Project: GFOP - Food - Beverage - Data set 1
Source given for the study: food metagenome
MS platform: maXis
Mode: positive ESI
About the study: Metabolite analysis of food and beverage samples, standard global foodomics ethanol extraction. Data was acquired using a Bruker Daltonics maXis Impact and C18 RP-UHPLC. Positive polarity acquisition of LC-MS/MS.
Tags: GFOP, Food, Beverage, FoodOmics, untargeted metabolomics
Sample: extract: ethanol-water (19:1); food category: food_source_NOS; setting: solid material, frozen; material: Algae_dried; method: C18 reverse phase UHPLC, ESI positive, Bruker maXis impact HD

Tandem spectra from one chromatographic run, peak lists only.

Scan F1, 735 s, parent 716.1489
Ion m/z      I(rel)
=========================
380.2464     133
389.2506     115
409.2649     173
409.7672     89
438.2867     178
447.2941     126
467.3083     177
467.8071     95
496.3292     113
496.8319     82
505.3332     108
525.3526     124
554.3742     100
563.3751     95
679.4633     118
680.4655     91
712.4849     128
716.1510     999

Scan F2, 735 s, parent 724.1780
Ion m/z      I(rel)
=========================
438.2898     25
467.3091     26
706.1490     999
706.4835     839
706.8173     434
707.1522     184
707.4865     34

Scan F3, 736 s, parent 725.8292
Ion m/z      I(rel)
=========================
438.2885     22
706.1490     970
706.4837     999
706.8185     574
707.1517     234
707.4882     83
707.8235     24
725.8306     678

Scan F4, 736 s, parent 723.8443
Ion m/z      I(rel)
=========================
409.2632     39
438.2876     38
447.2904     27
467.3109     49
496.3300     33
496.8325     22
505.3312     24
525.3533     26
554.3719     23
563.3722     22
621.4179     20
679.4621     26
685.4435     29
706.1496     999
706.4845     918
706.8181     463
707.1514     143
707.4866     42

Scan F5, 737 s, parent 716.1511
Ion m/z      I(rel)
=========================
117.0885     79
351.2245     88
380.2462     109
380.7472     70
389.2498     144
409.2679     229
438.2893     142
438.7912     78
447.2963     149
467.3079     179
467.8123     105
496.3310     186
505.3330     136
525.3489     150
583.3911     70
621.4197     72
679.4562     104
716.1486     999

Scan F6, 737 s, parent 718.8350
Ion m/z      I(rel)
=========================
371.2410     65
380.2469     68
409.2700     91
438.2860     134
438.7892     68
447.2912     103
467.3104     97
467.8138     74
496.3282     136
496.8289     65
505.3350     72
525.3480     65
621.4177     103
715.4816     449
715.8151     999
716.1488     535
716.4849     344
716.8167     125

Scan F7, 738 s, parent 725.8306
Ion m/z      I(rel)
=========================
380.2477     17
409.2676     20
438.2891     23
447.2931     23
467.3083     26
467.8108     17
496.3313     23
496.8304     15
525.3506     19
554.3705     16
679.4595     15
706.1497     512
706.4843     554
706.8191     330
707.1531     140
707.4879     54
707.8224     16
725.8311     999

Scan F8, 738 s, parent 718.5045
Ion m/z      I(rel)
=========================
351.2257     83
380.2482     110
389.2500     119
409.2664     157
438.2867     174
438.7879     97
447.2933     139
467.3081     161
467.8162     97
496.3311     240
505.3397     84
525.3488     153
554.3741     90
715.4841     885
715.8129     999
716.1500     827
716.4853     365
716.8166     167

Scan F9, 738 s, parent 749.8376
Ion m/z      I(rel)
=========================
706.1497     973
706.4847     999
706.8176     791
707.1560     295
707.4883     84
707.8218     42
725.1537     41
725.4973     530
725.8323     632
726.1653     404
726.5001     190
726.8353     48
727.1512     21
727.5125     26
749.8407     262

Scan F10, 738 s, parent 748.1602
Ion m/z      I(rel)
=========================
706.1490     928
706.4857     999
706.8201     652
707.1523     272
707.4911     112
707.8119     25
724.8196     45
725.1544     54
725.4977     763
725.8320     837
726.1668     609
726.5037     246
726.8376     67
727.1738     33

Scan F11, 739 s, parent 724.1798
Ion m/z      I(rel)
=========================
380.2449     110
389.2525     99
409.2680     147
438.2890     167
447.2945     146
467.3096     152
467.8122     99
496.3311     144
496.8344     81
505.3346     86
525.3510     119
554.3718     94
621.4205     96
679.4597     102
706.1511     999
706.4852     917
706.8206     440
707.1548     201

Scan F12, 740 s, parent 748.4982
Ion m/z      I(rel)
=========================
706.0757     24
706.1503     623
706.4857     576
706.8177     351
707.1550     126
707.4928     66
707.8262     25
724.8218     36
725.1625     54
725.4984     833
725.8332     999
726.1653     670
726.4985     298
726.8339     157
727.1662     49

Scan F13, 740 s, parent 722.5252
Ion m/z      I(rel)
=========================
380.2465     515
389.2507     478
409.2682     853
409.7689     525
438.2881     999
438.7912     500
447.2934     572
467.3090     946
467.8122     477
496.3310     782
496.8332     436
505.3328     467
525.3517     583
554.3716     423
563.3771     453
621.4201     485
679.4591     589
706.1548     494

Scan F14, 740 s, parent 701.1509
Ion m/z      I(rel)
=========================
380.2470     562
389.2525     485
409.2678     882
409.7691     385
438.2887     999
438.7909     432
447.2950     593
467.3099     857
467.8108     460
496.3308     745
496.8324     386
505.3372     368
525.3527     552
525.8531     337
554.3721     449
563.3771     305
621.4175     374
679.4628     403

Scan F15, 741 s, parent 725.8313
Ion m/z      I(rel)
=========================
389.2510     14
409.2677     20
438.2896     22
447.2923     15
467.3106     24
467.8118     13
496.3302     19
505.3332     13
525.3511     16
554.3721     13
563.3770     12
621.4199     13
679.4608     15
706.1490     74
706.4837     77
706.8185     48
707.1507     20
725.8318     999

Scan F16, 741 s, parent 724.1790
Ion m/z      I(rel)
=========================
380.2467     281
389.2513     277
409.2679     412
438.2891     563
447.2946     320
467.3102     466
467.8104     280
496.3301     423
496.8327     268
505.3348     302
525.3506     344
554.3740     271
563.3775     317
621.4200     315
679.4597     319
706.1493     999
706.4836     972
706.8171     456

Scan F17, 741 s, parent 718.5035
Ion m/z      I(rel)
=========================
117.0909     371
380.2467     675
389.2513     445
409.2672     886
409.7705     432
438.2879     785
447.2952     540
467.3087     999
467.8116     470
496.3309     846
496.8326     407
505.3336     455
525.3515     679
554.3720     480
563.3793     413
715.4814     833
715.8168     997
716.1487     523

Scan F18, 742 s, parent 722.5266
Ion m/z      I(rel)
=========================
380.2466     510
389.2530     430
409.2687     783
409.7710     362
438.2892     999
438.7913     487
447.2942     614
467.3097     860
467.8113     479
496.3312     766
496.8326     430
505.3365     435
525.3528     646
525.8544     428
554.3722     404
563.3784     446
621.4161     422
679.4603     527

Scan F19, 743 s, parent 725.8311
Ion m/z      I(rel)
=========================
380.2464     13
389.2515     10
409.2671     17
438.2879     24
447.2935     14
467.3091     20
467.8104     10
496.3316     17
496.8318     11
505.3344     10
525.3527     14
554.3724     11
621.4173     11
679.4595     15
706.1494     28
706.4843     27
706.8192     17
725.8311     999

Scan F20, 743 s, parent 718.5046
Ion m/z      I(rel)
=========================
117.0907     321
380.2463     630
389.2506     470
409.2681     940
409.7698     414
438.2880     969
438.7900     413
447.2922     580
467.3100     999
467.8107     463
496.3290     824
496.8321     364
505.3346     474
525.3519     683
554.3712     478
621.4193     329
679.4624     403
715.8160     417

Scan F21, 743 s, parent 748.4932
Ion m/z      I(rel)
=========================
706.1488     101
706.4842     85
706.8179     46
707.1521     27
725.4960     835
725.8303     999
726.1651     640
726.4982     312
726.8304     116
727.1660     30

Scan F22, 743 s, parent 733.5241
Ion m/z      I(rel)
=========================
380.2462     123
467.3112     122
472.3618     159
496.3578     141
621.4172     130
679.4596     165
706.1483     303
706.4851     371
706.8152     373
707.1554     809
707.4915     427
707.8258     194
730.1556     142
730.4837     324
730.8212     809
731.1555     999
731.4896     777
731.8199     283

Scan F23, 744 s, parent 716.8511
Ion m/z      I(rel)
=========================
117.0908     320
175.1331     277
351.2245     335
380.2462     642
389.2504     491
409.2672     806
409.7701     382
438.2876     951
438.7890     376
447.2928     654
467.3090     999
467.8120     453
496.3290     759
496.8321     413
505.3342     360
525.3497     698
554.3704     493
563.3753     285

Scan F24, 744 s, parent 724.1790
Ion m/z      I(rel)
=========================
380.2459     616
389.2513     537
409.2675     786
438.2881     999
438.7890     511
447.2942     764
467.3092     998
467.8110     555
496.3293     886
496.8320     438
505.3363     577
525.3511     830
525.8536     432
554.3722     581
563.3763     542
583.3930     451
621.4180     624
679.4606     742

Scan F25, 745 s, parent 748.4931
Ion m/z      I(rel)
=========================
706.1458     34
706.4810     41
706.8140     23
725.4968     827
725.8313     999
726.1652     717
726.4996     326
726.8377     119
727.1733     37

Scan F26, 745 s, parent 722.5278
Ion m/z      I(rel)
=========================
380.2475     526
389.2527     459
409.2682     799
409.7692     398
438.2881     999
438.7908     512
447.2928     626
467.3088     880
467.8113     521
496.3292     839
496.8315     481
505.3351     444
525.3521     613
525.8535     385
554.3716     529
563.3763     426
621.4182     434
679.4599     635

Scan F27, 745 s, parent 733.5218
Ion m/z      I(rel)
=========================
409.2669     112
438.2891     135
472.3655     146
496.3631     151
563.3723     103
621.4174     125
679.4611     125
706.1473     148
706.4801     101
706.8174     127
707.1486     320
707.4862     235
730.1564     117
730.4953     165
730.8217     769
731.1542     999
731.4890     591
731.8262     479

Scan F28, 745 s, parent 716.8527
Ion m/z      I(rel)
=========================
117.0909     263
351.2249     279
380.2453     550
389.2510     404
409.2672     753
409.7685     368
438.2883     923
438.7892     473
447.2937     505
467.3091     999
467.8111     378
496.3295     801
496.8306     405
505.3353     323
525.3489     511
525.8530     285
554.3714     370
583.3922     280

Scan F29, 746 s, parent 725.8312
Ion m/z      I(rel)
=========================
380.2462     9
389.2517     9
409.2679     12
438.2886     16
438.7900     8
447.2935     10
467.3089     15
496.3304     14
496.8316     8
505.3344     9
525.3506     12
525.8514     7
554.3723     8
563.3778     8
583.3932     7
621.4178     9
679.4616     11
725.8310     999

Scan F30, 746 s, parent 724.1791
Ion m/z      I(rel)
=========================
380.2461     505
389.2508     544
409.2675     802
438.2874     895
438.7893     415
447.2931     628
467.3094     999
467.8112     566
496.3304     825
496.8334     491
505.3354     530
525.3506     692
525.8523     464
554.3716     529
563.3777     520
583.3929     445
621.4193     559
679.4597     716
